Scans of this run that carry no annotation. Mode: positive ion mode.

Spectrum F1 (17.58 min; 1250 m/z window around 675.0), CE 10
<10% | 177.1, 279.1, 495.3, 546.5, 561.4, 634.5
10-40% | 133.1, 227.2, 357.2, 371.2, 399.3, 413.4, 443.4, 457.4, 487.4, 501.4, 531.4, 545.4, 575.5, 589.5, 590.5, 605.5, 619.5, 633.5, 649.5, 663.5, 664.5, 677.5, 685.5, 686.5, 707.5, 721.6, 760.6, 761.7, 765.6
>40% | 184.1

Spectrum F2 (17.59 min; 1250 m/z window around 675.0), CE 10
<10% | 279.1, 458.4, 517.4, 561.4, 933.7
10-40% | 133.1, 227.2, 357.2, 371.2, 399.3, 413.4, 443.4, 457.4, 487.4, 495.3, 501.4, 531.4, 545.4, 575.5, 589.5, 605.5, 619.5, 633.5, 649.5, 663.5, 664.5, 677.5, 685.5, 686.5, 707.5, 721.6, 760.6, 761.7, 765.6, 766.5
>40% | 184.1

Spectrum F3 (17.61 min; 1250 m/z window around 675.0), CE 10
10-40% | 133.1, 227.2, 279.1, 357.2, 371.2, 399.3, 413.4, 443.4, 457.4, 458.4, 487.4, 495.3, 501.4, 502.4, 531.4, 545.4, 546.4, 575.5, 589.5, 619.5, 633.5, 649.5, 663.5, 664.5, 677.5, 685.5, 686.5, 707.5, 721.6, 760.6, 761.7, 766.5, 767.5, 788.5, 935.6
>40% | 184.1

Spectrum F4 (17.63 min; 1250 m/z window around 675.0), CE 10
10-40% | 133.1, 227.2, 357.2, 371.2, 399.3, 413.4, 443.4, 457.4, 487.4, 495.3, 501.4, 531.4, 545.4, 546.5, 575.5, 589.5, 590.5, 619.5, 633.5, 634.5, 649.5, 663.5, 664.5, 677.5, 685.5, 686.5, 721.6, 760.6, 761.6, 765.6, 766.5, 767.5, 788.5, 935.6, 936.6
>40% | 184.1

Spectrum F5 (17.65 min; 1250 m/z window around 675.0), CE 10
10-40% | 133.1, 227.2, 357.2, 371.2, 399.3, 413.4, 443.4, 457.4, 487.4, 495.3, 501.4, 531.4, 545.4, 575.5, 589.5, 590.5, 605.5, 619.5, 633.5, 634.5, 649.5, 663.5, 664.5, 677.5, 685.5, 686.5, 721.6, 760.6, 761.7, 765.6, 767.5, 788.5, 789.5, 935.6
>40% | 184.1, 766.5

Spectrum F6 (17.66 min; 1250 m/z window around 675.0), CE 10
<10% | 279.1, 399.3, 413.4, 607.4, 649.5, 707.5, 810.7
10-40% | 133.1, 227.2, 357.2, 371.2, 443.4, 457.4, 487.4, 495.3, 501.4, 531.4, 545.4, 575.5, 589.5, 619.5, 633.5, 663.5, 664.5, 677.5, 685.5, 686.5, 721.6, 760.6, 761.7, 765.6, 767.5, 788.5, 789.5
>40% | 184.1, 766.5

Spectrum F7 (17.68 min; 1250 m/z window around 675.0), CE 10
<10% | 279.1, 371.2, 385.2, 399.3, 413.4, 551.4, 707.5
10-40% | 133.1, 227.2, 357.2, 369.3, 443.4, 457.4, 487.4, 495.3, 501.4, 531.4, 545.4, 575.5, 589.5, 607.4, 619.5, 633.5, 663.5, 664.5, 677.5, 685.5, 686.5, 721.6, 760.6, 761.7, 767.5, 788.5, 789.5
>40% | 184.1, 766.5

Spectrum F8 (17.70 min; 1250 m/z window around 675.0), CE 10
<10% | 279.1, 385.2, 399.3, 707.5, 789.5, 889.7
10-40% | 133.1, 227.2, 357.2, 369.3, 371.2, 413.4, 443.4, 457.4, 487.4, 495.3, 501.4, 531.4, 545.4, 551.4, 575.5, 589.5, 607.4, 619.5, 633.5, 663.5, 664.5, 677.5, 685.5, 686.5, 760.6, 761.7, 766.5, 767.5, 788.5
>40% | 184.1

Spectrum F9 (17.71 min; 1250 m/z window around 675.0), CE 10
<10% | 707.5, 761.7
10-40% | 133.1, 227.2, 250.2, 279.1, 357.2, 369.3, 371.2, 385.2, 399.3, 413.4, 443.4, 457.4, 487.4, 495.3, 501.4, 531.4, 545.4, 551.4, 575.5, 589.5, 607.4, 619.5, 633.5, 663.5, 664.5, 677.5, 686.5, 760.6, 766.5, 767.5, 788.5, 889.7
>40% | 184.1, 685.5

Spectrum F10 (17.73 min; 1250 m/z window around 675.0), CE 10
<10% | 458.4
10-40% | 133.1, 227.2, 279.1, 283.3, 357.2, 371.2, 385.2, 399.3, 413.4, 443.4, 457.4, 468.5, 487.4, 495.3, 501.4, 531.4, 545.4, 551.4, 575.5, 589.5, 607.4, 619.5, 633.5, 663.5, 664.5, 677.5, 686.5, 707.5, 760.6, 766.5, 767.5, 788.5, 889.7
>40% | 184.1, 685.5

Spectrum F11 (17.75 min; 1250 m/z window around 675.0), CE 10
10-40% | 133.1, 227.2, 283.3, 357.2, 371.2, 413.4, 443.4, 457.4, 487.4, 495.3, 502.4, 531.4, 545.4, 546.4, 551.4, 575.5, 589.5, 590.5, 607.4, 619.5, 633.5, 663.5, 664.5, 677.5, 686.5, 721.6, 760.6, 765.6, 766.5, 767.5, 809.6, 810.7, 889.7
>40% | 184.1, 501.4, 685.5

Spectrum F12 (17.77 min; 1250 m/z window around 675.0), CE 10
10-40% | 133.1, 227.2, 283.3, 357.2, 371.2, 413.4, 443.4, 457.4, 487.4, 495.3, 501.4, 531.4, 545.4, 546.4, 575.5, 589.5, 590.5, 607.4, 619.5, 633.5, 634.5, 663.5, 664.5, 677.5, 678.5, 686.5, 721.6, 760.6, 765.6, 766.5, 809.6, 810.6, 853.7, 889.7
>40% | 184.1, 685.5

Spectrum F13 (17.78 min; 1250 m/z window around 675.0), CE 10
10-40% | 133.1, 227.2, 279.1, 283.3, 357.2, 371.2, 385.2, 399.3, 443.4, 457.4, 487.4, 495.3, 501.4, 531.4, 545.4, 551.4, 575.5, 589.5, 605.5, 607.4, 619.5, 633.5, 634.5, 663.5, 664.5, 677.5, 686.5, 721.6, 760.6, 761.7, 765.6, 766.5, 809.6, 810.6
>40% | 184.1, 685.5

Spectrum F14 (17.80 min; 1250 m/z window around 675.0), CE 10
<10% | 279.1, 399.3, 708.6, 766.5
10-40% | 133.1, 227.2, 283.3, 284.3, 357.2, 371.2, 385.2, 443.4, 457.4, 487.4, 495.3, 501.4, 531.4, 545.4, 551.4, 575.5, 589.5, 607.4, 619.5, 633.5, 663.5, 664.5, 677.5, 686.5, 721.6, 760.6, 761.7, 765.6, 810.7, 815.6
>40% | 184.1, 685.5

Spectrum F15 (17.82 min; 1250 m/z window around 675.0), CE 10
<10% | 279.1, 371.2, 399.3, 759.6, 761.7, 771.6, 935.7
10-40% | 133.1, 227.2, 283.3, 357.2, 443.4, 457.4, 487.4, 495.3, 501.4, 531.4, 545.4, 551.4, 575.5, 589.5, 607.4, 619.5, 633.5, 663.5, 664.5, 677.5, 685.5, 686.5, 760.6, 803.6, 810.7, 815.6, 847.6, 891.6
>40% | 184.1

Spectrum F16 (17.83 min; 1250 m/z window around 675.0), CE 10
<10% | 133.1, 185.1, 357.2, 371.2, 439.2, 443.4, 457.4, 487.4, 501.4, 531.4, 545.4, 551.4, 575.5, 589.5, 607.4, 619.5, 633.5, 647.5, 664.5, 761.7, 803.6, 810.7, 847.6, 935.7, 979.7, 1023.7
10-40% | 227.2, 283.3, 495.3, 663.5, 685.5, 686.5, 760.6, 771.6, 891.6
>40% | 184.1

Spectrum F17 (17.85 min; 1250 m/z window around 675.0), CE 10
<10% | 133.1, 185.1, 295.2, 357.2, 371.2, 439.2, 443.4, 457.4, 487.4, 531.4, 545.4, 551.4, 575.5, 607.4, 619.5, 647.5, 664.5, 677.5, 727.6, 761.7, 766.5, 771.6, 810.7, 845.7, 847.6, 891.6, 935.7, 979.7
10-40% | 227.2, 283.3, 495.3, 663.5, 685.5, 686.5, 760.7
>40% | 184.1

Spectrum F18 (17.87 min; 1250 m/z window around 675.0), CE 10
<10% | 133.1, 149.0, 185.1, 279.1, 295.2, 357.2, 371.2, 385.2, 411.3, 439.2, 443.4, 457.4, 487.4, 531.4, 545.4, 551.4, 575.5, 589.5, 607.4, 619.5, 633.5, 647.5, 664.5, 728.6, 761.7, 810.7, 845.7
10-40% | 227.2, 283.3, 495.3, 663.5, 685.5, 686.5, 727.6, 760.6
>40% | 184.1

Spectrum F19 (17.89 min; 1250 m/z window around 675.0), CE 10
<10% | 133.1, 185.1, 279.1, 295.2, 357.2, 371.2, 385.2, 399.3, 411.3, 443.4, 457.4, 459.0, 487.4, 501.4, 531.4, 545.4, 551.4, 575.5, 607.4, 619.5, 647.5, 664.5, 683.5, 727.6, 761.7, 810.7, 846.7
10-40% | 227.2, 283.3, 495.3, 663.5, 685.5, 686.5, 760.6, 845.7
>40% | 184.1

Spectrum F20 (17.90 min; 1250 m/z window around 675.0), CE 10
<10% | 133.1, 185.1, 279.1, 371.2, 385.2, 399.3, 411.3, 443.4, 457.4, 501.4, 545.4, 551.4, 575.5, 589.5, 607.4, 619.5, 647.5, 664.5, 683.5, 761.7, 815.6, 846.7
10-40% | 227.2, 283.3, 357.2, 455.4, 487.4, 495.3, 531.4, 663.5, 685.5, 686.5, 760.6, 810.7, 845.7
>40% | 184.1

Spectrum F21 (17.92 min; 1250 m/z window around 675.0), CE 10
<10% | 241.2, 279.1, 284.3, 371.2, 385.2, 456.4, 457.4, 501.4, 545.4, 551.4, 607.4, 619.5, 647.5, 664.5, 761.7, 815.6
10-40% | 133.1, 227.2, 357.2, 443.4, 455.4, 487.4, 495.3, 499.4, 531.4, 543.4, 575.5, 663.5, 685.5, 686.5, 760.6, 771.6, 810.7, 845.7
>40% | 184.1, 283.3

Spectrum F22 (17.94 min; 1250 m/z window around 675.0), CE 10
<10% | 371.2, 501.4, 545.4, 619.5, 676.5, 810.7, 845.7, 895.7
10-40% | 133.1, 227.2, 284.3, 357.2, 443.4, 455.4, 487.4, 495.3, 499.4, 500.4, 531.4, 543.4, 544.4, 575.5, 587.5, 631.5, 663.5, 675.5, 685.5, 686.5, 719.6, 760.6, 763.6, 771.6, 807.6, 851.6
>40% | 184.1, 283.3

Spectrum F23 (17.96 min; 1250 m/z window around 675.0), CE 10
10-40% | 133.1, 227.2, 284.3, 357.2, 443.4, 455.4, 487.4, 495.3, 499.4, 531.4, 544.4, 575.5, 588.5, 619.5, 631.5, 632.5, 647.5, 663.5, 676.5, 685.5, 686.5, 719.6, 720.6, 727.6, 760.6, 763.6, 764.6, 771.6, 807.6, 808.6, 851.6
>40% | 184.1, 283.3, 543.4, 587.5, 675.5

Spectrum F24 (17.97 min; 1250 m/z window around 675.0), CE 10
<10% | 457.4, 686.5
10-40% | 133.1, 227.2, 279.1, 284.3, 357.2, 371.2, 443.4, 487.4, 495.3, 499.4, 531.4, 543.4, 575.5, 587.5, 588.5, 619.5, 631.5, 632.5, 647.5, 663.5, 675.5, 676.5, 685.5, 719.6, 720.6, 727.6, 760.6, 763.6, 771.6, 807.6, 810.7, 851.6
>40% | 184.1, 283.3

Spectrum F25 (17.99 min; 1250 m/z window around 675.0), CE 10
<10% | 85.0, 201.1, 241.2, 385.2, 399.3, 457.4, 495.3, 686.5, 761.7, 810.7, 815.6
10-40% | 133.1, 227.2, 279.1, 283.3, 284.3, 357.2, 371.2, 443.4, 487.4, 531.4, 543.4, 575.5, 587.5, 619.5, 631.5, 663.5, 675.5, 685.5, 719.6, 727.6, 760.7, 763.6, 771.6, 801.6
>40% | 184.1

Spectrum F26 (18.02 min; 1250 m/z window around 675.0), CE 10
<10% | 85.0, 133.1, 185.1, 201.1, 279.1, 285.3, 371.2, 385.2, 393.3, 399.3, 429.4, 457.4, 495.3, 619.5, 664.5, 686.5, 707.5, 761.7, 802.6, 810.7
10-40% | 227.2, 283.3, 357.2, 443.4, 469.4, 487.4, 531.4, 575.5, 663.5, 685.5, 727.6, 760.6, 771.6, 801.6
>40% | 184.1, 284.3

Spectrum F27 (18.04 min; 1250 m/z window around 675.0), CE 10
<10% | 85.0, 133.1, 149.0, 185.1, 201.1, 279.1, 371.2, 385.2, 393.3, 399.3, 457.4, 459.0, 495.3, 575.5, 619.5, 647.5, 686.5, 707.5, 727.6, 761.7, 771.6, 810.7
10-40% | 227.2, 283.3, 284.3, 357.2, 443.4, 469.4, 487.4, 531.4, 663.5, 685.5, 760.6, 801.6, 802.6
>40% | 184.1

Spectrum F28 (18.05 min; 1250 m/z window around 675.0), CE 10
<10% | 85.0, 133.1, 185.1, 201.1, 279.1, 283.3, 321.2, 371.2, 385.2, 399.3, 429.4, 457.4, 459.0, 495.3, 575.5, 619.5, 647.5, 686.5, 707.5, 761.7, 810.7
10-40% | 149.0, 227.2, 284.3, 357.2, 443.4, 469.4, 487.4, 531.4, 663.5, 685.5, 727.6, 760.6, 801.6, 802.6
>40% | 184.1

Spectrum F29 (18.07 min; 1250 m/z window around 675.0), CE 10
<10% | 85.0, 133.1, 185.1, 201.1, 279.1, 283.3, 284.3, 371.2, 385.2, 399.3, 429.4, 457.4, 459.0, 470.4, 495.3, 619.5, 647.5, 707.5, 761.7, 802.6, 810.7, 815.6
10-40% | 149.0, 227.2, 357.2, 443.4, 469.4, 487.4, 531.4, 575.5, 663.5, 685.5, 727.6, 760.7, 801.6
>40% | 184.1

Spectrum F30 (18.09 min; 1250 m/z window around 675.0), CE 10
<10% | 85.0, 133.1, 185.1, 201.1, 283.3, 309.3, 371.2, 385.2, 399.3, 429.4, 457.4, 470.4, 481.4, 525.4, 569.4, 707.5, 727.6, 761.7, 802.6, 810.7, 815.6
10-40% | 149.0, 227.2, 279.1, 357.2, 443.4, 469.4, 487.4, 531.4, 575.5, 619.5, 663.5, 685.5, 760.6, 801.6
>40% | 184.1

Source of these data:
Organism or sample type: Homo sapiens
Acquired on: Waters Xevo-G2-S
Study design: T cells from a healthy donor were either left untransduced or transduced with a PTPRD-based CAR, then expanded for 9 days. Intracellular metabolites were profiled by untargeted LC-MS to compare the metabolism of CAR T-cells with untransduced T-cells.
Extract: 80% methanol
Genotype: untransduced (no CAR)
Medium: TexMACS with IL-7, IL-15 and 3% human serum
Clinical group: healthy donor
Material: T cells
Title: Metabolomic analysis of CAR T-cells and untransduced T-cells from healthy donor
